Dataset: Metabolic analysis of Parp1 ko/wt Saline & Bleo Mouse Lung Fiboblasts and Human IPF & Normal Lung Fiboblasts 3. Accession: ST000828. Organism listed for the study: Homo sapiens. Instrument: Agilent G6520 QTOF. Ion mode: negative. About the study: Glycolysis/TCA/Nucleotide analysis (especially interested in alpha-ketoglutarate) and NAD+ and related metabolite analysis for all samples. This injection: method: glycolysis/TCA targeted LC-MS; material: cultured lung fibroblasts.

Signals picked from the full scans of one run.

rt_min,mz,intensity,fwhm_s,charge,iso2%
20.87,994.028,6.0e2,18,-,-
20.90,197.038,1.3e3,12,-,-
20.90,755.982,1.2e3,245,-,-
20.90,581.957,7.2e2,51,-,-
20.90,1034.989,5.8e2,45,-,-
20.90,517.935,5.8e2,16,-,-
20.92,1010.023,7.9e2,220,-,-
20.92,176.042,7.8e2,6,-,-
20.94,168.912,9.4e2,41,-,-
20.95,116.970,1.1e3,10,-,-
20.95,281.247,9.3e2,35,-,-
20.95,306.853,7.3e2,33,-,-
20.99,156.943,6.2e2,18,-,-
21.00,263.049,6.2e2,16,-,-
21.02,176.984,9.6e2,9,-,-
21.02,345.088,6.0e2,26,-,-
21.04,248.886,9.0e2,27,-,-
21.04,287.912,6.8e2,41,-,-
21.04,310.901,5.9e2,18,-,-
21.07,134.894,9.2e2,6,-,-
21.09,248.042,7.0e2,25,-,-
21.10,116.967,1.0e3,12,-,-
21.10,171.136,7.1e2,42,-,-
21.10,150.941,7.1e2,15,-,-
21.14,312.908,1.1e3,16,-,-
21.14,487.285,8.8e2,39,-,-
21.15,112.895,5.9e2,22,-,-
21.17,174.954,1.7e3,35,-,-
21.17,285.099,1.2e3,61,-,-
21.17,782.024,7.9e2,21,-,-
21.19,382.546,9.8e2,18,2,-
21.20,325.016,1.0e3,33,-,-
21.20,306.857,8.8e2,4,-,-
21.20,766.103,7.9e2,24,-,-
21.20,292.889,7.3e2,8,-,-
21.20,227.200,6.3e2,50,-,-
21.22,371.537,1.5e3,14,-,-
21.24,116.969,1.0e3,21,-,-
21.24,248.881,7.9e2,11,-,-
21.24,982.399,6.4e2,17,-,-
21.25,984.004,1.5e3,150,-,-
21.25,305.018,7.6e2,7,-,-
21.25,958.232,7.0e2,8,-,-
21.27,442.012,8.0e2,11,-,-
21.27,230.915,6.6e2,37,-,-
21.29,744.080,1.2e3,18,-,-
21.29,270.881,8.2e2,46,-,-
21.30,292.893,8.0e2,21,-,-
21.32,463.976,6.1e2,19,-,-
21.35,330.911,1.3e3,11,-,-
21.35,325.019,9.1e2,7,-,-
21.35,108.901,7.5e2,53,-,-
21.37,248.045,7.2e2,16,-,-
21.37,130.086,6.6e2,52,-,-
21.37,306.857,6.4e2,10,-,-
21.39,157.122,1.2e3,69,-,-
21.39,402.013,8.0e2,16,-,-
21.39,171.101,6.7e2,35,-,-
21.40,143.105,6.4e2,12,-,-
21.42,191.021,1.7e3,9,-,-
21.42,209.931,6.5e2,10,-,-
21.44,519.930,1.3e3,15,-,-
21.44,274.049,8.0e2,11,-,-
21.45,489.282,5.9e2,43,-,-
21.47,230.912,7.3e2,12,-,-
21.49,233.923,1.1e3,49,-,-
21.49,257.925,8.4e2,18,-,-
21.49,287.908,6.9e2,14,-,-
21.49,259.021,6.0e2,34,-,-
21.52,152.937,7.3e2,49,-,-
21.52,92.928,5.9e2,69,-,-
21.54,288.909,1.6e3,16,-,-
21.54,176.042,7.5e2,13,-,-
21.54,284.843,6.3e2,10,-,-
21.54,693.970,6.3e2,32,-,-
21.54,276.932,6.3e2,13,-,-
21.54,170.907,6.2e2,38,-,-
21.54,1007.990,6.0e2,16,-,-
21.55,192.902,1.0e3,111,-,-
21.55,263.051,5.8e2,6,-,-
21.59,487.285,9.8e2,20,-,-
21.59,229.012,7.6e2,10,-,-
21.59,114.926,6.9e2,61,-,-
21.59,143.107,6.3e2,48,-,-
21.59,274.050,6.3e2,29,-,-
21.59,940.005,6.0e2,13,-,-
21.60,314.906,7.3e2,25,-,-
21.62,281.251,7.8e2,9,-,-
21.62,292.889,5.8e2,6,-,-
21.62,235.178,5.8e2,14,-,-
21.64,1176.226,8.8e2,16,-,-
21.64,223.019,6.8e2,15,-,-
21.64,121.031,6.6e2,20,-,-
21.64,1008.004,6.4e2,40,-,-
21.64,284.269,6.2e2,15,-,-
21.67,134.892,8.1e2,40,-,-
21.67,581.952,7.7e2,13,-,-
21.67,306.852,6.6e2,36,-,-
21.69,248.885,9.6e2,29,-,-
21.69,270.879,6.3e2,10,-,-
